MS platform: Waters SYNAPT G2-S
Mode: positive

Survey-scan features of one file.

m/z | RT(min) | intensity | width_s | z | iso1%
241.235 | 11.12 | 3.7e2 | 1 | - | -
428.038 | 11.12 | 4.6e2 | 3 | - | -
427.291 | 11.12 | 3.1e2 | 3 | - | -
1030.360 | 11.13 | 2.5e2 | 2 | - | -
105.034 | 11.13 | 4.3e2 | 2 | - | -
175.133 | 11.14 | 4.5e2 | 4 | - | -
381.254 | 11.14 | 4.5e2 | 1 | - | -
199.182 | 11.14 | 2.4e2 | 3 | - | -
528.180 | 11.14 | 3.4e2 | 6 | - | -
308.209 | 11.14 | 3.2e2 | 1 | - | -
515.679 | 11.15 | 4.4e2 | 7 | - | -
384.564 | 11.15 | 4.9e2 | 4 | - | -
1007.353 | 11.15 | 2.3e2 | 13 | - | -
369.242 | 11.15 | 2.8e2 | 8 | - | -
359.240 | 11.16 | 3.8e2 | 3 | - | -
1056.361 | 11.16 | 2.3e2 | 5 | - | -
372.335 | 11.16 | 3.7e2 | 2 | - | -
504.179 | 11.17 | 3.2e2 | 2 | - | -
383.328 | 11.17 | 2.8e2 | 8 | - | -
330.323 | 11.18 | 3.6e2 | 5 | - | -
302.290 | 11.18 | 2.7e2 | 5 | - | -
348.326 | 11.18 | 2.6e2 | 5 | - | -
1055.363 | 11.18 | 2.4e2 | 6 | - | -
410.290 | 11.19 | 3.7e2 | 4 | - | -
411.282 | 11.19 | 3.7e2 | 7 | - | -
1006.334 | 11.19 | 2.7e2 | 3 | - | -
373.304 | 11.19 | 2.5e2 | 3 | - | -
395.313 | 11.19 | 2.4e2 | 3 | - | -
103.076 | 11.19 | 4.1e2 | 3 | - | -
517.695 | 11.19 | 3.2e2 | 7 | - | -
504.183 | 11.19 | 2.7e2 | 3 | - | -
385.068 | 11.19 | 2.3e2 | 3 | - | -
140.002 | 11.22 | 3.0e2 | 9 | - | -
285.335 | 11.22 | 2.6e2 | 4 | - | -
217.107 | 11.22 | 2.4e2 | 3 | - | -
199.181 | 11.22 | 2.3e2 | 4 | - | -
124.087 | 11.23 | 3.4e2 | 3 | - | -
171.149 | 11.23 | 2.7e2 | 10 | - | -
365.281 | 11.23 | 4.8e2 | 2 | - | -
319.224 | 11.23 | 2.9e2 | 5 | - | -
528.184 | 11.25 | 3.7e2 | 2 | - | -
308.207 | 11.25 | 2.9e2 | 5 | - | -
279.233 | 11.26 | 4.1e2 | 10 | - | -
266.210 | 11.26 | 3.6e2 | 3 | - | -
183.194 | 11.26 | 2.2e2 | 7 | - | -
343.296 | 11.26 | 3.3e2 | 5 | - | -
369.244 | 11.26 | 3.2e2 | 1 | - | -
428.042 | 11.26 | 3.1e2 | 6 | - | -
241.235 | 11.27 | 2.3e2 | 9 | - | -
228.267 | 11.27 | 2.7e2 | 2 | - | -
244.231 | 11.27 | 4.0e2 | 1 | - | -
504.177 | 11.28 | 3.4e2 | 2 | - | -
330.252 | 11.28 | 2.9e2 | 1 | - | -
170.129 | 11.28 | 3.1e2 | 2 | - | -
187.146 | 11.29 | 2.6e2 | 2 | - | -
350.250 | 11.29 | 2.5e2 | 4 | - | -
337.104 | 11.30 | 3.9e2 | 5 | - | -
527.679 | 11.30 | 3.1e2 | 3 | - | -
354.280 | 11.30 | 2.9e2 | 4 | - | -
133.064 | 11.30 | 2.7e2 | 2 | - | -
105.034 | 11.30 | 2.5e2 | 6 | - | -
1054.336 | 11.30 | 2.1e2 | 4 | - | -
283.265 | 11.30 | 2.3e2 | 1 | - | -
161.061 | 11.31 | 4.1e2 | 1 | - | -
124.088 | 11.31 | 3.1e2 | 1 | - | -
1030.351 | 11.31 | 3.1e2 | 3 | - | -
198.186 | 11.31 | 2.4e2 | 3 | - | -
383.329 | 11.32 | 2.8e2 | 4 | - | -
515.678 | 11.32 | 2.6e2 | 4 | - | -
228.269 | 11.32 | 4.3e2 | 10 | - | -
301.074 | 11.32 | 2.6e2 | 4 | - | -
516.180 | 11.33 | 2.3e2 | 3 | - | -
357.150 | 11.33 | 2.2e2 | 4 | - | -
171.151 | 11.33 | 3.0e2 | 5 | - | -
175.136 | 11.33 | 2.4e2 | 2 | - | -
599.500 | 11.34 | 2.4e2 | 5 | - | -
359.243 | 11.34 | 2.3e2 | 2 | - | -
236.169 | 11.35 | 2.2e2 | 4 | - | -
187.143 | 11.35 | 2.2e2 | 2 | - | -
332.328 | 11.35 | 2.8e2 | 1 | - | -
1006.350 | 11.35 | 2.9e2 | 2 | - | -
527.677 | 11.36 | 2.6e2 | 1 | - | -
369.242 | 11.36 | 2.3e2 | 6 | - | -
283.261 | 11.36 | 2.1e2 | 3 | - | -
1054.352 | 11.36 | 4.4e2 | 5 | - | -
359.240 | 11.36 | 3.1e2 | 7 | - | -
366.280 | 11.36 | 3.0e2 | 9 | - | -
157.975 | 11.36 | 2.3e2 | 3 | - | -
346.309 | 11.37 | 4.7e2 | 3 | - | -
321.239 | 11.37 | 2.8e2 | 5 | - | -
308.209 | 11.37 | 3.2e2 | 1 | - | -
194.118 | 11.38 | 4.1e2 | 6 | - | -
310.237 | 11.38 | 3.9e2 | 8 | - | -
187.144 | 11.39 | 2.3e2 | 3 | - | -
1020.369 | 11.39 | 2.2e2 | 3 | - | -
200.201 | 11.40 | 4.5e2 | 1 | - | -
410.289 | 11.40 | 4.5e2 | 5 | - | -
415.149 | 11.40 | 3.1e2 | 5 | - | -
298.242 | 11.40 | 3.0e2 | 4 | - | -
441.294 | 11.40 | 2.7e2 | 2 | - | -
528.182 | 11.40 | 2.7e2 | 4 | - | -
1006.352 | 11.40 | 2.6e2 | 5 | - | -
283.265 | 11.41 | 2.5e2 | 3 | - | -
301.076 | 11.41 | 2.2e2 | 6 | - | -
343.297 | 11.42 | 4.4e2 | 3 | - | -
308.209 | 11.42 | 2.7e2 | 5 | - | -
350.251 | 11.42 | 2.3e2 | 2 | - | -
503.681 | 11.42 | 3.9e2 | 3 | - | -
502.671 | 11.43 | 2.7e2 | 4 | - | -
104.993 | 11.43 | 2.3e2 | 5 | - | -
1054.358 | 11.46 | 2.9e2 | 5 | - | -
161.061 | 11.46 | 3.4e2 | 4 | - | -
371.162 | 11.47 | 3.0e2 | 9 | - | -
503.677 | 11.47 | 3.0e2 | 4 | - | -
266.209 | 11.47 | 2.7e2 | 4 | - | -
768.116 | 11.48 | 4.9e2 | 3 | - | -
359.243 | 11.48 | 2.7e2 | 1 | - | -
217.106 | 11.48 | 2.4e2 | 2 | - | -
527.681 | 11.48 | 2.8e2 | 2 | - | -
607.565 | 11.48 | 2.4e2 | 1 | - | -
111.092 | 11.48 | 5.0e2 | 5 | - | -
381.252 | 11.48 | 4.9e2 | 3 | - | -
354.281 | 11.48 | 3.7e2 | 2 | - | -
332.332 | 11.48 | 2.9e2 | 4 | - | -
350.255 | 11.48 | 2.1e2 | 2 | - | -
140.001 | 11.49 | 4.2e2 | 1 | - | -
245.229 | 11.49 | 2.8e2 | 1 | - | -
440.267 | 11.49 | 2.5e2 | 3 | - | -
192.160 | 11.49 | 2.1e2 | 4 | - | -
327.078 | 11.49 | 4.6e2 | 3 | - | -
337.105 | 11.49 | 4.2e2 | 3 | - | -
504.182 | 11.49 | 2.8e2 | 1 | - | -
310.237 | 11.49 | 2.7e2 | 3 | - | -
415.154 | 11.49 | 3.9e2 | 3 | - | -
483.177 | 11.49 | 2.9e2 | 3 | - | -
149.060 | 11.50 | 3.6e2 | 3 | - | -
261.129 | 11.50 | 2.5e2 | 5 | - | -
347.315 | 11.50 | 2.3e2 | 2 | - | -
503.275 | 11.50 | 2.6e2 | 2 | - | -
301.283 | 11.50 | 2.6e2 | 2 | - | -
1042.347 | 11.50 | 2.2e2 | 4 | - | -
461.325 | 11.51 | 3.0e2 | 3 | - | -
359.242 | 11.51 | 2.5e2 | 3 | - | -
285.335 | 11.51 | 3.0e2 | 2 | - | -
1055.352 | 11.51 | 2.5e2 | 15 | - | -
281.249 | 11.51 | 2.2e2 | 4 | - | -
183.194 | 11.52 | 2.6e2 | 5 | - | -
124.025 | 11.52 | 2.2e2 | 5 | - | -
1054.351 | 11.52 | 3.8e2 | 2 | - | -
428.038 | 11.52 | 3.8e2 | 1 | - | -
1030.352 | 11.52 | 2.5e2 | 2 | - | -
327.236 | 11.52 | 2.4e2 | 3 | - | -
124.087 | 11.53 | 3.9e2 | 4 | - | -
371.322 | 11.53 | 3.4e2 | 2 | - | -
471.320 | 11.53 | 4.2e2 | 1 | - | -
539.345 | 11.53 | 3.7e2 | 6 | - | -
503.677 | 11.53 | 3.2e2 | 1 | - | -
279.232 | 11.53 | 3.2e2 | 2 | - | -
245.230 | 11.53 | 3.1e2 | 3 | - | -
228.271 | 11.53 | 2.6e2 | 2 | - | -
200.201 | 11.54 | 3.5e2 | 8 | - | -
342.268 | 11.54 | 2.9e2 | 5 | - | -
355.152 | 11.54 | 4.9e2 | 3 | - | -
337.105 | 11.54 | 2.7e2 | 7 | - | -
149.024 | 11.55 | 3.5e2 | 2 | - | -
423.243 | 11.55 | 3.2e2 | 1 | - | -
357.240 | 11.55 | 3.0e2 | 2 | - | -
366.280 | 11.55 | 2.1e2 | 2 | - | -
411.301 | 11.55 | 3.4e2 | 5 | - | -
59.061 | 11.55 | 2.5e2 | 2 | - | -
468.207 | 11.55 | 2.4e2 | 4 | - | -
170.129 | 11.56 | 3.5e2 | 3 | - | -
371.162 | 11.56 | 4.7e2 | 4 | - | -
297.242 | 11.56 | 4.2e2 | 2 | - | -
428.035 | 11.56 | 4.0e2 | 6 | - | -
279.233 | 11.56 | 3.2e2 | 2 | - | -
515.353 | 11.56 | 3.1e2 | 2 | - | -
475.153 | 11.56 | 2.4e2 | 4 | - | -
480.276 | 11.57 | 4.0e2 | 2 | - | -
539.349 | 11.57 | 3.5e2 | 7 | - | -
330.319 | 11.57 | 2.6e2 | 2 | - | -
569.303 | 11.57 | 3.3e2 | 8 | - | -
527.681 | 11.57 | 2.7e2 | 10 | - | -
435.248 | 11.57 | 2.4e2 | 3 | - | -
461.329 | 11.57 | 2.2e2 | 2 | - | -
285.334 | 11.59 | 2.8e2 | 3 | - | -
369.241 | 11.59 | 2.6e2 | 13 | - | -
297.240 | 11.59 | 4.4e2 | 2 | 1 | 33
428.039 | 11.59 | 3.2e2 | 3 | - | -
422.227 | 11.59 | 2.2e2 | 4 | - | -
421.335 | 11.59 | 3.7e2 | 4 | - | -
359.238 | 11.59 | 2.6e2 | 4 | - | -
288.253 | 11.60 | 2.4e2 | 4 | - | -
415.150 | 11.60 | 2.3e2 | 4 | - | -
327.234 | 11.60 | 2.2e2 | 2 | - | -
403.322 | 11.60 | 4.5e2 | 8 | - | -
330.323 | 11.60 | 2.3e2 | 1 | - | -
1021.369 | 11.61 | 4.6e2 | 10 | - | -
320.291 | 11.61 | 3.8e2 | 1 | - | -
175.133 | 11.61 | 3.2e2 | 2 | - | -
